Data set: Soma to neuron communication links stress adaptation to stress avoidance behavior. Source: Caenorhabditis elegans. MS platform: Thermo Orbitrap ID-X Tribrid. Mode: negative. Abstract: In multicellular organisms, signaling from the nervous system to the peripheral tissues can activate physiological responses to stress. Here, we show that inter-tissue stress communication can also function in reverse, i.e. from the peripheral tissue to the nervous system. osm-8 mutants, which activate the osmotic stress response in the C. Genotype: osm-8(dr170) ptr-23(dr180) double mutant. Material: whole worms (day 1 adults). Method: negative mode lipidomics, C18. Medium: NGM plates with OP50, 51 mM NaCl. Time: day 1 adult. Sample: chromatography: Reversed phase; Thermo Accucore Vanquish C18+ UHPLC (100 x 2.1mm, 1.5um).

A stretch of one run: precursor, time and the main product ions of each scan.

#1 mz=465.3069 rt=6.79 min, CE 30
59.0139 100
405.2916 35
61.9884 28
213.2380 26
130.0326 26
175.1033 23

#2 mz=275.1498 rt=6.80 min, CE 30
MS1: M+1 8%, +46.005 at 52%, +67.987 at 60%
275.1521 100
59.0138 88
99.0453 43
143.0711 40
187.0277 27
83.8882 26
69.0005 24
99.8634 23

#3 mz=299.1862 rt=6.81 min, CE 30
59.0140 100
299.1891 96
217.0044 82
87.0091 47
57.0345 39
192.2026 36
257.1030 35
170.0686 31

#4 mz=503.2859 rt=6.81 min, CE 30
59.0139 100
99.0447 42
416.2506 32
177.7846 31
86.0694 28

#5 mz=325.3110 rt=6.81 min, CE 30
325.3133 100
69.9241 12
68.9367 12
141.9244 12
101.1088 12

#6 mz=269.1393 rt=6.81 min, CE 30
72.9934 100

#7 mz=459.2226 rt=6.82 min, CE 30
59.0139 100
58.9196 28
77.9125 27
206.2162 24

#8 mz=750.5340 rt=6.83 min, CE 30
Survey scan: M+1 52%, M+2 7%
750.5352 100
244.1149 2
552.3101 2
132.9353 2
569.5703 2

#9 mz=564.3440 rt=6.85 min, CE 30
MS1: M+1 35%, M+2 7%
564.3443 100
61.9882 1
504.2148 1
85.0042 1

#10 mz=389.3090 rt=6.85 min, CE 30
59.0138 100
87.0090 12
172.2369 8
113.0610 7
265.5761 6
129.5051 6
145.5847 6
83.2151 6

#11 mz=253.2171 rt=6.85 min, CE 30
253.2167 100
209.1551 66

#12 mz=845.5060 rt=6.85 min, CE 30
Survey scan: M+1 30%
149.3448 100
270.2534 81
110.9045 75
